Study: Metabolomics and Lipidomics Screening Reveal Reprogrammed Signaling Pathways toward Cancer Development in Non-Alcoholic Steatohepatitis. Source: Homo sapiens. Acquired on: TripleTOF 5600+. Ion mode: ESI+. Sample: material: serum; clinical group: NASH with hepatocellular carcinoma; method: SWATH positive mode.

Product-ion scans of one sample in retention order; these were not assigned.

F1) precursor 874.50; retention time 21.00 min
599.5082 <46>
600.5120 <35>
603.5292 <47>
627.5326 <54>
628.5428 <43>
739.5120 <87>
740.5255 <44>
741.5216 <38>
850.5737 <47>
852.5798 <57>
853.5976 <40>
854.5919 <40>
855.4217 <28>
855.5336 <67>
856.5507 <60>
858.5421 <32>
859.5349 <43>
863.5858 <26>
867.5342 <28>
870.5472 <43>
871.0812 <25>
872.5432 <100>

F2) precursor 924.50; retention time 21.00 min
627.5354 <100>
628.5336 <46>
629.5550 <20>
680.4465 <20>
681.4747 <29>
739.5165 <52>
741.5197 <22>
752.3121 <21>
887.5527 <37>
901.5206 <42>
902.5247 <20>
904.6078 <28>
906.2148 <31>
906.6104 <20>
908.2526 <29>
909.5405 <38>
910.5853 <21>
914.5192 <26>
915.5808 <40>
917.4860 <24>
919.4653 <31>
922.5125 <28>

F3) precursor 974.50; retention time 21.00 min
493.3693 <21>
505.3302 <40>
509.3712 <24>
519.3193 <18>
521.3210 <20>
523.3359 <33>
525.3549 <25>
531.3287 <27>
560.4667 <29>
723.5397 <20>
739.5054 <50>
741.5176 <26>
959.3269 <31>
959.5798 <41>
960.1487 <36>
962.5485 <20>
963.4877 <24>
964.7123 <100>
965.3148 <34>
965.7169 <43>
970.6030 <25>
971.6735 <25>

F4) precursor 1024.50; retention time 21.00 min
545.3127 <23>
555.3265 <21>
563.3152 <25>
568.2703 <24>
575.3700 <28>
680.4501 <31>
739.5200 <100>
740.5162 <43>
741.5283 <28>
742.5433 <29>
1004.3447 <29>
1005.6693 <33>
1007.8058 <21>
1008.5784 <32>
1008.9154 <34>
1009.6243 <39>
1010.5522 <26>
1010.6726 <22>
1011.6617 <38>
1012.7086 <28>
1015.5999 <25>
1021.6544 <46>

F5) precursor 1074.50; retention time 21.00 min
564.3134 <33>
739.5250 <100>
740.5230 <55>
741.5422 <40>
1046.6683 <37>
1052.6780 <41>
1054.7081 <57>
1057.3132 <49>
1057.6844 <47>
1058.6691 <31>
1058.7039 <31>
1059.5016 <62>
1060.1990 <37>
1061.7300 <43>
1064.5457 <45>
1065.6201 <62>
1065.9823 <31>
1066.6960 <82>
1067.6293 <70>
1068.6296 <58>
1068.6776 <31>
1072.6750 <54>

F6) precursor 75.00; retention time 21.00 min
51.0224 <3>
52.0277 <1>
53.0025 <16>
53.0407 <6>
55.0538 <3>
56.0482 <2>
57.0376 <2>
57.0544 <5>
58.0665 <4>
58.8680 <3>
59.0496 <100>
60.0499 <13>
60.0798 <5>
61.0277 <8>
65.0392 <3>
69.0437 <14>
70.0656 <6>
72.0420 <5>
72.0805 <13>
73.0609 <2>

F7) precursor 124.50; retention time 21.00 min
58.0663 <72>
59.0505 <100>
59.0720 <23>
61.0288 <12>
65.0390 <65>
66.0468 <11>
72.0812 <43>
73.0654 <53>
77.0400 <32>
79.0553 <20>
91.0556 <21>
93.0612 <23>
100.0778 <12>
106.0664 <12>
107.0722 <15>
108.0821 <19>
114.0929 <15>
118.0884 <91>
119.0878 <18>
120.0839 <23>
121.0325 <30>
122.0970 <47>

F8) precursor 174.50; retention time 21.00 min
59.0487 <10>
65.0384 <9>
73.0646 <14>
81.0690 <10>
89.0623 <10>
91.0536 <16>
102.0914 <11>
107.0499 <10>
107.0804 <9>
121.0285 <8>
133.0999 <10>
135.0456 <15>
135.1053 <17>
149.0232 <46>
152.0655 <10>
152.1403 <8>
156.0798 <13>
158.0947 <15>
158.1542 <100>
159.1563 <12>
161.0972 <10>
163.1253 <14>

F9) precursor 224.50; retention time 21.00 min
69.0693 <12>
93.0701 <13>
105.0676 <13>
121.0272 <16>
129.0675 <17>
131.0927 <15>
133.1008 <22>
135.1191 <12>
145.1022 <20>
149.0233 <100>
155.0738 <14>
159.0656 <20>
177.0567 <13>
177.1289 <20>
205.1596 <95>
206.1642 <25>
207.1717 <19>
209.1289 <14>
217.1090 <29>
219.1746 <24>
220.1828 <37>
221.1903 <12>

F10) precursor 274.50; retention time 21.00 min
57.0692 <3>
67.0540 <1>
81.0687 <2>
95.0841 <2>
107.0760 <1>
109.0993 <2>
119.0860 <1>
121.0269 <4>
121.0995 <2>
133.1010 <2>
135.1163 <1>
149.0223 <100>
150.0255 <18>
201.0471 <2>
205.0839 <6>
206.0888 <1>
235.1640 <1>
254.2442 <2>
256.2962 <4>
257.3022 <1>
263.2348 <2>
270.2794 <3>

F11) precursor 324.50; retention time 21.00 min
57.0710 <47>
71.0847 <39>
81.0703 <42>
95.0870 <37>
98.9851 <44>
109.1014 <52>
112.8957 <63>
133.0966 <48>
147.0831 <95>
151.0990 <77>
159.1124 <41>
181.1060 <35>
189.1256 <44>
285.2461 <36>
300.3535 <60>
301.1416 <66>
304.3022 <100>
305.2405 <40>
305.3020 <54>
309.2263 <51>
317.1113 <39>
319.2901 <43>

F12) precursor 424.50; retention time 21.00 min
129.0186 <10>
185.0827 <13>
277.2178 <10>
313.2771 <13>
359.2950 <7>
361.3148 <7>
367.3049 <8>
377.3023 <7>
387.3148 <31>
388.3148 <8>
389.3311 <9>
395.3002 <10>
401.3291 <11>
403.3260 <13>
405.3329 <19>
407.3263 <8>
413.2192 <7>
413.3067 <100>
414.3109 <41>
415.3296 <26>
419.3213 <11>
421.3464 <14>

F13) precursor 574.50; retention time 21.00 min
279.2343 <28>
519.4043 <25>
535.4091 <19>
537.4160 <25>
550.3613 <31>
550.6313 <100>
551.3684 <46>
551.6344 <54>
555.3602 <29>
557.3710 <60>
558.3740 <26>
559.3778 <20>
559.4778 <55>
560.4742 <20>
561.4012 <35>
561.4902 <42>
563.3178 <41>
563.4265 <26>
569.3094 <30>
569.4088 <23>
570.4525 <20>
571.3389 <48>

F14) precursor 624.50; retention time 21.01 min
355.0720 <61>
603.3986 <37>
604.3844 <45>
605.4106 <50>
607.4467 <34>
609.4529 <35>
610.1823 <95>
611.1849 <53>
611.3387 <49>
612.1764 <58>
612.3598 <40>
613.3340 <24>
613.4244 <26>
614.4838 <79>
615.4495 <73>
616.4426 <34>
617.3796 <30>
617.4447 <48>
618.4406 <46>
619.4655 <100>
620.4489 <44>
621.4038 <42>

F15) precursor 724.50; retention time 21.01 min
162.9545 <2>
184.0720 <85>
185.0748 <14>
186.0772 <2>
503.3034 <3>
540.4765 <3>
556.4559 <2>
664.4644 <5>
680.4387 <15>
681.4437 <7>
682.4450 <6>
683.5453 <3>
701.5571 <100>
702.5601 <71>
703.5692 <51>
704.5754 <22>
705.5837 <8>
707.4700 <2>
711.4800 <2>
713.4899 <4>
715.4627 <2>
719.5760 <2>

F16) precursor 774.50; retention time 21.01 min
184.0749 <37>
309.2832 <14>
723.5419 <12>
751.5429 <21>
752.5378 <20>
753.5026 <20>
754.5039 <21>
756.5396 <17>
757.5385 <18>
758.2254 <14>
758.5636 <23>
759.2316 <15>
759.5520 <16>
760.5067 <15>
760.5859 <16>
765.5097 <13>
767.4938 <100>
768.5026 <41>
769.4951 <42>
770.5105 <14>
771.5125 <16>
772.5421 <14>

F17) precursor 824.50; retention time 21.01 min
184.0753 <64>
739.5173 <69>
740.5294 <28>
741.5242 <31>
800.5737 <27>
802.5129 <27>
802.6027 <37>
803.5906 <38>
804.5563 <79>
808.5604 <42>
810.5758 <49>
811.5152 <100>
812.5219 <92>
813.4984 <66>
814.4515 <25>
814.5614 <55>
815.5329 <55>
816.5787 <77>
817.3949 <24>
817.5944 <35>
819.6119 <33>
820.5663 <28>

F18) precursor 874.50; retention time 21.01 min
599.5085 <62>
603.5337 <64>
604.5370 <42>
627.5369 <56>
628.5316 <52>
739.5183 <100>
740.5177 <67>
741.5412 <35>
852.5537 <36>
854.6174 <38>
855.4044 <42>
855.5488 <97>
856.5576 <62>
857.5225 <34>
864.5634 <43>
865.5618 <35>
866.5108 <45>
868.5336 <34>
870.5663 <59>
871.5466 <41>
872.4304 <34>
872.5523 <86>

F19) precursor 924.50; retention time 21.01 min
627.5296 <100>
628.5243 <31>
629.5385 <27>
690.3697 <20>
739.5193 <51>
740.5117 <29>
741.5181 <24>
887.5493 <23>
888.5839 <21>
901.5230 <44>
901.6644 <23>
902.5338 <22>
903.5518 <20>
905.5019 <25>
907.4958 <21>
909.5533 <38>
911.5901 <26>
912.5884 <25>
915.1289 <20>
917.4892 <22>
919.5951 <21>
922.6951 <22>

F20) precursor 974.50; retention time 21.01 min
505.3306 <42>
696.3582 <23>
708.3351 <23>
739.5187 <100>
740.5181 <49>
741.5461 <36>
951.6793 <24>
952.5876 <67>
953.3799 <24>
953.6531 <32>
954.5947 <27>
957.3652 <30>
958.1476 <36>
961.6290 <29>
962.5823 <24>
963.4978 <39>
964.4834 <29>
964.7161 <85>
965.7244 <52>
967.7579 <30>
970.2065 <24>
972.7010 <23>

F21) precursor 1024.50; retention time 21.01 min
509.3813 <24>
513.3029 <26>
547.3294 <33>
551.3126 <29>
563.3094 <23>
739.5118 <100>
740.5127 <70>
741.5227 <46>
1001.5732 <40>
1002.6265 <33>
1004.6479 <36>
1006.8584 <28>
1008.5855 <40>
1009.6491 <44>
1010.6456 <51>
1012.7250 <26>
1013.1796 <35>
1013.5388 <22>
1016.5990 <46>
1019.5386 <36>
1020.3466 <25>
1022.7001 <25>

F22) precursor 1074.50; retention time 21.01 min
533.3700 <47>
680.4518 <37>
739.5177 <100>
740.5110 <69>
741.5137 <41>
1051.6198 <59>
1052.4979 <41>
1052.6720 <53>
1053.5183 <59>
1054.5056 <41>
1056.5964 <43>
1057.6887 <78>
1060.6965 <41>
1063.6766 <46>
1064.6694 <69>
1065.0980 <60>
1067.6467 <58>
1067.7065 <51>
1068.6233 <46>
1068.6887 <39>
1069.6565 <46>
1070.7817 <37>

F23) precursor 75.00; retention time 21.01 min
50.0155 <2>
51.0243 <4>
52.0287 <3>
53.0014 <24>
53.0377 <5>
54.0053 <3>
55.0534 <5>
56.0500 <2>
58.0286 <3>
58.0640 <3>
58.8677 <2>
59.0481 <100>
60.0529 <7>
60.0798 <2>
61.0278 <10>
65.0363 <5>
67.0540 <1>
69.0435 <10>
70.0639 <4>
72.0444 <1>
72.0797 <4>
73.0633 <1>

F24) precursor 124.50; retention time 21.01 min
58.0653 <71>
59.0497 <100>
59.0715 <15>
60.0444 <18>
65.0393 <52>
72.0813 <19>
73.0650 <48>
77.0393 <28>
79.0557 <24>
81.0663 <19>
89.0598 <18>
91.0550 <28>
93.0612 <22>
103.0573 <15>
105.0722 <17>
107.0737 <20>
108.0818 <31>
109.0111 <15>
114.0908 <28>
118.0853 <92>
121.0316 <39>
122.0959 <27>

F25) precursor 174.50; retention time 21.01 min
57.0695 <12>
59.0489 <9>
73.0647 <12>
89.0641 <8>
93.0599 <20>
102.0912 <14>
117.0810 <8>
121.0294 <10>
121.0950 <8>
133.0647 <10>
135.0423 <11>
135.1022 <24>
149.0235 <41>
156.0819 <8>
157.0833 <10>
158.0974 <19>
158.1548 <100>
159.1566 <11>
161.0989 <8>
163.0401 <15>
163.1241 <14>
170.0962 <9>

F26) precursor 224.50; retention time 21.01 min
77.0398 <11>
81.0685 <14>
95.0855 <16>
107.0855 <14>
109.0985 <13>
117.0696 <12>
119.0834 <14>
131.0849 <12>
133.0994 <11>
135.0789 <12>
135.1160 <11>
145.1002 <15>
149.0232 <74>
155.0755 <14>
159.0673 <19>
177.1255 <15>
203.1414 <11>
205.1589 <100>
206.1609 <13>
209.1598 <14>
217.1086 <19>
220.1800 <38>

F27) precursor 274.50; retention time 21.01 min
57.0693 <3>
67.0537 <2>
81.0702 <2>
95.0840 <2>
107.0857 <2>
119.0858 <1>
121.0294 <4>
121.0985 <1>
133.1007 <2>
135.1152 <2>
147.1160 <1>
149.0229 <100>
150.0265 <21>
201.0472 <2>
205.0847 <6>
245.2281 <1>
251.1993 <2>
254.2494 <3>
256.3004 <6>
263.2392 <2>
270.2757 <4>
271.2820 <2>

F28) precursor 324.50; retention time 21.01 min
57.0711 <34>
111.1174 <35>
112.8960 <52>
121.1011 <29>
135.1174 <29>
147.0814 <61>
151.0978 <42>
197.9276 <32>
199.1686 <48>
253.2157 <74>
269.1952 <39>
281.2531 <32>
285.2175 <30>
301.1435 <47>
304.2993 <100>
305.2995 <41>
307.2589 <32>
309.2398 <42>
311.2527 <48>
315.2350 <32>
317.1204 <55>
319.2896 <35>

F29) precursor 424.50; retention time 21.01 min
129.0189 <11>
185.0829 <14>
259.1589 <9>
273.0883 <9>
277.2206 <11>
313.2725 <14>
359.2972 <9>
377.3118 <14>
387.3191 <26>
389.3308 <9>
395.3008 <12>
401.3104 <13>
403.3321 <17>
405.3302 <29>
407.3338 <9>
409.3229 <8>
413.3083 <100>
414.3108 <39>
415.3191 <34>
419.3140 <14>
421.3468 <16>
422.3545 <9>

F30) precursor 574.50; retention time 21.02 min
279.2361 <30>
519.4065 <28>
535.4000 <19>
537.4172 <22>
550.3600 <25>
550.6328 <100>
551.3654 <48>
551.6329 <45>
555.3530 <22>
557.3733 <69>
558.3769 <27>
559.3899 <23>
559.4744 <48>
560.4771 <25>
561.3853 <28>
561.4863 <34>
562.4238 <26>
563.3126 <38>
563.4218 <20>
569.3119 <20>
569.4242 <18>
571.3353 <36>

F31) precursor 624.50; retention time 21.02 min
355.0722 <53>
415.2549 <31>
603.4073 <35>
604.3813 <37>
605.4121 <55>
607.4417 <55>
609.4575 <40>
610.1854 <83>
611.1879 <51>
611.3362 <53>
612.1820 <45>
613.3386 <30>
614.4843 <100>
615.3660 <30>
615.4615 <68>
616.4561 <35>
617.3829 <29>
617.4524 <43>
618.4641 <48>
619.4816 <69>
620.4862 <29>
621.4123 <37>

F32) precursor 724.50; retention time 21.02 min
162.9542 <2>
184.0732 <85>
185.0759 <11>
186.0791 <2>
503.3103 <2>
540.4719 <3>
664.4648 <3>
680.4446 <11>
681.4504 <6>
682.4482 <4>
683.4612 <2>
683.5489 <2>
684.5532 <2>
701.5611 <100>
702.5634 <69>
703.5734 <52>
704.5779 <22>
705.5776 <7>
706.5735 <2>
711.4924 <2>
713.5060 <2>
720.5667 <1>

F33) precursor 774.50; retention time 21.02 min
184.0739 <35>
309.2818 <14>
739.5078 <11>
753.5079 <15>
754.5339 <9>
756.5445 <10>
757.5516 <10>
758.2332 <14>
758.4934 <10>
758.5742 <15>
759.2305 <17>
759.5709 <13>
760.2280 <20>
760.5267 <19>
761.5184 <17>
762.5336 <11>
763.5651 <11>
766.5424 <12>
767.4977 <100>
768.4919 <35>
769.4977 <24>
770.5027 <16>

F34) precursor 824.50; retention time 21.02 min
184.0735 <68>
309.2802 <33>
550.5209 <26>
739.5132 <94>
740.5294 <34>
741.5273 <34>
801.5660 <31>
802.6096 <46>
803.5563 <36>
804.5391 <67>
804.6115 <31>
810.5767 <66>
811.5211 <100>
812.5466 <67>
813.4530 <42>
813.5562 <26>
814.5670 <91>
815.5703 <57>
816.5753 <71>
817.5936 <65>
818.5912 <46>
821.5530 <40>

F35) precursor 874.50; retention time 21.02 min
599.5013 <49>
600.5062 <41>
601.5219 <22>
603.5428 <44>
627.5374 <44>
628.5381 <23>
739.5239 <70>
740.5161 <34>
850.5758 <27>
851.5787 <34>
853.5495 <28>
854.5594 <43>
854.6381 <31>
855.5526 <100>
856.5555 <47>
857.5416 <49>
859.5322 <28>
859.5847 <25>
866.5297 <27>
867.5594 <28>
870.5364 <36>
872.5381 <73>

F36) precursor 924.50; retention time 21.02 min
515.2372 <26>
627.5354 <100>
629.5520 <35>
739.5240 <61>
741.5204 <39>
887.5548 <49>
888.5503 <31>
894.6292 <26>
901.5316 <42>
902.5483 <33>
903.5228 <41>
904.5616 <70>
905.5762 <27>
906.4822 <35>
909.5563 <31>
910.5208 <44>
914.5794 <50>
918.5838 <33>
919.5193 <31>
921.9922 <41>
922.5046 <26>
922.6682 <31>

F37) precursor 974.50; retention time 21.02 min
503.3121 <38>
505.3257 <26>
559.3712 <27>
680.4411 <35>
739.5085 <67>
740.5168 <54>
741.5162 <26>
916.1674 <30>
951.6259 <27>
952.6130 <27>
961.5336 <29>
963.4490 <48>
963.5139 <38>
964.4707 <45>
964.7111 <100>
965.7215 <25>
968.0479 <28>
968.6663 <37>
969.4870 <25>
970.6729 <28>
971.1189 <31>
972.6235 <49>

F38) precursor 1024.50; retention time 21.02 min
543.2860 <18>
547.3577 <23>
563.3194 <23>
680.4485 <18>
739.5160 <100>
740.5196 <30>
741.5406 <35>
1001.6058 <20>
1004.6420 <23>
1005.6427 <18>
1006.6369 <27>
1008.7136 <40>
1013.6947 <22>
1014.5671 <22>
1015.5187 <22>
1015.6585 <18>
1019.5427 <25>
1020.2834 <20>
1020.5916 <20>
1020.6994 <24>
1021.6477 <21>
1022.6400 <34>

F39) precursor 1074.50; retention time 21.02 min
613.2961 <32>
723.5542 <28>
739.5255 <100>
740.5118 <59>
741.5280 <41>
1051.6600 <58>
1053.7002 <52>
1054.6029 <32>
1054.6982 <32>
1056.6949 <34>
1059.6511 <57>
1060.6188 <36>
1061.6981 <30>
1065.4863 <53>
1066.6195 <36>
1067.6744 <65>
1067.7463 <35>
1068.6620 <73>
1069.6869 <28>
1071.5872 <41>
1072.3370 <36>
1072.6978 <41>

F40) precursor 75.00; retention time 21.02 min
50.0153 <2>
51.0231 <2>
53.0011 <14>
53.0376 <6>
53.9966 <4>
55.0528 <4>
57.0317 <2>
58.0282 <3>
58.0649 <2>
59.0480 <100>
60.0472 <6>
60.0794 <4>
61.0311 <6>
63.9992 <2>
65.0381 <3>
68.0483 <2>
69.0433 <13>
70.0636 <3>
71.0676 <3>
72.0420 <2>
72.0797 <5>
73.0666 <3>

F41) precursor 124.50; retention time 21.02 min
58.0644 <59>
59.0479 <99>
59.0713 <12>
65.0376 <57>
72.0789 <19>
73.0636 <47>
77.0371 <31>
79.0528 <14>
91.0527 <23>
93.0554 <16>
100.0747 <13>
106.0649 <12>
107.0710 <12>
108.0797 <19>
109.0101 <11>
109.0738 <12>
114.0884 <14>
118.0620 <10>
118.0848 <100>
121.0260 <32>
121.0925 <11>
122.0948 <37>

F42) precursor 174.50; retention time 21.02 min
73.0636 <14>
91.0519 <11>
93.0666 <12>
102.0886 <11>
105.0667 <12>
118.0679 <10>
121.0265 <12>
135.0426 <13>
135.1057 <13>
149.0217 <46>
151.1071 <10>
152.1441 <10>
156.0808 <9>
157.0874 <10>
158.0952 <12>
158.1519 <100>
159.1508 <10>
163.0380 <10>
163.1240 <16>
169.1221 <9>
170.0931 <9>
172.1138 <11>

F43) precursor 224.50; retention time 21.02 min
55.0557 <12>
57.0703 <14>
91.0560 <12>
95.0870 <14>
119.0883 <12>
129.0728 <18>
133.1028 <15>
135.1180 <13>
145.1019 <17>
149.0244 <100>
149.1337 <13>
159.0676 <14>
161.1328 <13>
177.1306 <18>
179.1078 <13>
181.1128 <13>
205.1609 <100>
206.1638 <16>
217.1070 <18>
219.1778 <15>
220.1853 <28>
221.1921 <12>

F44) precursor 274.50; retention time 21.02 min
57.0687 <3>
81.0703 <2>
95.0838 <2>
121.0274 <4>
121.1004 <1>
123.1153 <1>
133.1000 <2>
135.1166 <1>
149.0229 <100>
150.0259 <9>
153.1249 <1>
171.0982 <1>
175.1154 <1>
197.1409 <1>
201.0478 <2>
205.0843 <7>
251.1938 <2>
254.2545 <1>
256.2995 <4>
263.2343 <2>
269.2467 <1>
270.2769 <4>

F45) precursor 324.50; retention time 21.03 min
89.0608 <48>
112.8958 <38>
133.0975 <42>
135.1167 <33>
147.0825 <95>
151.0978 <50>
161.1312 <32>
199.1712 <38>
253.2198 <38>
271.2308 <34>
281.2484 <43>
295.2588 <31>
299.2556 <32>
301.1438 <51>
304.3035 <100>
305.1239 <33>
305.3049 <39>
307.2542 <51>
315.2450 <55>
317.1193 <54>
319.2838 <48>
321.2296 <31>

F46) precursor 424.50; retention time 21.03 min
129.0188 <16>
139.0033 <11>
185.0822 <24>
273.0781 <16>
277.2200 <15>
313.2759 <13>
357.2816 <13>
387.3191 <40>
389.3299 <15>
395.2987 <14>
401.3209 <12>
403.2405 <13>
403.3314 <12>
405.3358 <38>
407.3415 <19>
413.2186 <15>
413.3085 <100>
414.3088 <41>
415.2956 <27>
415.3587 <15>
419.3203 <16>
421.3493 <22>

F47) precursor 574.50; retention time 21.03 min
279.2334 <31>
519.4061 <22>
550.3604 <22>
550.6318 <100>
551.3738 <51>
551.6329 <49>
557.3729 <63>
558.3756 <31>
559.4753 <73>
560.4088 <21>
560.4784 <21>
561.3907 <39>
561.4857 <33>
562.4238 <30>
563.3171 <37>
563.4205 <27>
565.3218 <23>
567.2874 <21>
569.3078 <25>
569.4194 <25>
570.4601 <24>
571.3426 <36>

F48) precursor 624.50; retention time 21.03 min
355.0707 <52>
415.2520 <28>
603.4022 <33>
603.4997 <27>
604.3755 <41>
605.3995 <58>
607.4396 <45>
609.4419 <34>
610.1812 <95>
611.1789 <56>
611.3335 <35>
612.1838 <39>
612.3491 <24>
613.3328 <26>
613.4115 <27>
614.4807 <100>
615.3461 <28>
615.4507 <74>
617.4485 <48>
619.3914 <30>
619.4811 <46>
621.4090 <39>

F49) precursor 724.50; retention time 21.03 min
162.9546 <2>
184.0728 <89>
185.0761 <10>
186.0771 <2>
503.3084 <3>
540.4769 <3>
664.4721 <4>
665.4636 <2>
680.4440 <16>
681.4507 <7>
682.4477 <6>
683.5309 <3>
701.5593 <100>
702.5615 <73>
703.5720 <50>
704.5781 <19>
705.5801 <8>
711.4005 <2>
711.4944 <3>
712.4874 <2>
713.5040 <3>
719.5731 <3>

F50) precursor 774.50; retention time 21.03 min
184.0747 <40>
309.2841 <18>
723.5433 <14>
739.5201 <16>
740.5200 <13>
751.5223 <27>
752.5182 <30>
753.4938 <24>
754.5771 <22>
755.5642 <13>
757.3621 <14>
757.5323 <22>
758.2259 <24>
758.5776 <23>
759.5759 <18>
760.2228 <27>
760.4952 <20>
766.5737 <16>
767.4953 <100>
768.4963 <45>
769.4900 <26>
770.5249 <34>

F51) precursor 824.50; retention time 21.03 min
184.0733 <48>
739.5123 <64>
740.5253 <29>
741.5164 <32>
802.5925 <26>
803.6091 <25>
804.5398 <31>
804.5944 <33>
805.0367 <20>
806.5850 <20>
810.5867 <56>
811.5157 <57>
812.5162 <45>
813.4594 <30>
813.5280 <34>
814.5436 <100>
815.4603 <21>
815.5579 <28>
815.6995 <20>
816.5667 <67>
817.5861 <40>
821.5538 <31>

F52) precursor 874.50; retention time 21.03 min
599.5062 <48>
603.5438 <70>
627.5409 <42>
680.4359 <47>
739.5162 <100>
740.5178 <36>
741.5248 <35>
850.5851 <37>
851.4824 <46>
852.5500 <83>
853.5579 <62>
854.5435 <74>
855.5431 <48>
856.5516 <69>
859.4644 <37>
859.5296 <36>
861.5201 <49>
869.5338 <42>
870.4839 <38>
870.5554 <60>
871.5562 <45>
872.5334 <72>

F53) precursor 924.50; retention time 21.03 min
541.2695 <32>
627.5312 <100>
628.5359 <30>
739.5108 <55>
740.5368 <27>
752.3270 <31>
887.5402 <33>
901.5096 <59>
903.5646 <31>
904.5986 <34>
905.4783 <34>
906.5494 <31>
907.4818 <27>
908.2440 <31>
909.5244 <26>
910.5287 <39>
912.6025 <26>
913.5118 <28>
914.3793 <29>
921.5055 <34>
921.9980 <38>
922.6693 <42>

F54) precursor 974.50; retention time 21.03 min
543.2965 <30>
547.3450 <29>
739.5206 <100>
740.5151 <42>
741.5270 <37>
955.6052 <26>
956.1390 <30>
957.5826 <26>
959.5469 <50>
960.1755 <27>
963.4752 <32>
964.5023 <31>
964.7261 <37>
965.3169 <29>
965.7421 <31>
966.6541 <35>
966.7241 <25>
969.5579 <26>
969.6216 <27>
970.1876 <28>
971.6501 <30>
972.6758 <30>

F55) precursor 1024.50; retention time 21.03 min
535.4149 <33>
541.2729 <40>
543.2693 <39>
545.3228 <39>
549.3425 <46>
563.3058 <56>
591.2835 <30>
615.3376 <35>
682.4392 <34>
723.5426 <35>
739.5117 <100>
740.5256 <54>
741.5275 <64>
742.5275 <35>
1002.6186 <57>
1004.5881 <38>
1006.0334 <39>
1008.1404 <33>
1012.9035 <36>
1016.8220 <40>
1019.6396 <53>
1022.2060 <30>

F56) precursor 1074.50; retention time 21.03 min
525.3544 <27>
547.3149 <24>
575.3502 <24>
587.3116 <43>
601.2805 <25>
739.5144 <100>
740.5349 <37>
741.5147 <53>
1053.6433 <41>
1055.1478 <25>
1055.6780 <23>
1057.6864 <27>
1059.6588 <38>
1061.6699 <36>
1063.7050 <38>
1063.9370 <33>
1065.1948 <30>
1066.6832 <50>
1067.6674 <44>
1068.6821 <39>
1070.6821 <33>
1071.7743 <23>

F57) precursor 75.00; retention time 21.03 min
51.0226 <3>
53.0013 <16>
53.0367 <5>
54.0308 <1>
55.0535 <2>
56.0476 <2>
58.0305 <2>
58.0639 <5>
58.8724 <1>
59.0483 <100>
60.0473 <6>
60.0802 <2>
61.0280 <21>
61.0639 <2>
67.0528 <1>
67.9858 <1>
69.0432 <13>
70.0627 <6>
71.0446 <1>
72.0786 <4>
73.0657 <4>

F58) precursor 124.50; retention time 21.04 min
58.0656 <56>
59.0495 <96>
59.0733 <20>
61.0299 <20>
65.0392 <37>
72.0812 <31>
73.0637 <39>
77.0398 <23>
81.0680 <15>
91.0542 <16>
93.0558 <15>
106.0656 <15>
107.0752 <16>
108.0793 <24>
109.0107 <13>
114.0928 <17>
115.0561 <14>
118.0859 <100>
119.0877 <14>
120.0782 <16>
121.0288 <37>
122.0984 <36>

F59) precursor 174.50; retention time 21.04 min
57.0702 <8>
73.0640 <16>
77.0405 <10>
91.0555 <12>
93.0698 <9>
102.0899 <12>
105.0698 <10>
121.0304 <8>
131.0848 <8>
133.0986 <8>
135.0450 <14>
145.1036 <7>
149.0247 <46>
150.0286 <8>
156.0860 <12>
158.0992 <10>
158.1549 <100>
159.1569 <9>
163.0395 <14>
163.1268 <7>
170.0968 <10>
172.1145 <9>

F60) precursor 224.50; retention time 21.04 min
59.0495 <12>
67.0540 <16>
69.0685 <16>
91.0553 <12>
95.0863 <17>
129.0720 <13>
133.1006 <12>
135.1165 <15>
141.0044 <12>
145.1005 <16>
149.0246 <93>
150.0278 <12>
159.0657 <24>
173.0868 <16>
177.0561 <12>
177.1290 <12>
205.1617 <100>
207.0361 <16>
207.1678 <16>
217.1060 <15>
219.1771 <26>
220.1827 <41>

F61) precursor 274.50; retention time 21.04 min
57.0687 <4>
67.0531 <2>
71.0849 <1>
81.0687 <2>
95.0837 <2>
119.0857 <1>
121.0280 <4>
149.0237 <100>
149.1327 <2>
150.0264 <17>
151.0266 <1>
159.1153 <1>
201.0452 <1>
205.0866 <7>
206.0885 <1>
251.2010 <1>
254.2488 <2>
256.3003 <4>
257.3034 <1>
263.2372 <2>
268.2643 <1>
270.2801 <5>

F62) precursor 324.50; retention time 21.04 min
57.0684 <45>
81.0693 <43>
95.0839 <51>
112.8967 <54>
133.0918 <52>
139.0028 <38>
147.0813 <74>
151.0988 <100>
157.0128 <48>
195.1132 <43>
199.1694 <45>
251.0497 <54>
270.2741 <37>
279.2430 <41>
289.2675 <46>
299.2528 <39>
301.1308 <66>
304.3010 <89>
305.3024 <45>
317.1205 <55>
319.2861 <57>
321.2295 <43>

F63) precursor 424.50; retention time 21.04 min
129.0172 <15>
185.1163 <25>
273.0685 <21>
277.2151 <14>
315.2541 <21>
329.1594 <14>
357.2725 <20>
359.2947 <18>
371.3011 <14>
375.2895 <22>
377.3011 <21>
387.3155 <37>
389.3202 <21>
401.3148 <15>
403.3202 <20>
405.3329 <28>
413.2264 <15>
413.3036 <100>
414.3063 <45>
415.3025 <26>
419.3152 <23>
421.3350 <22>
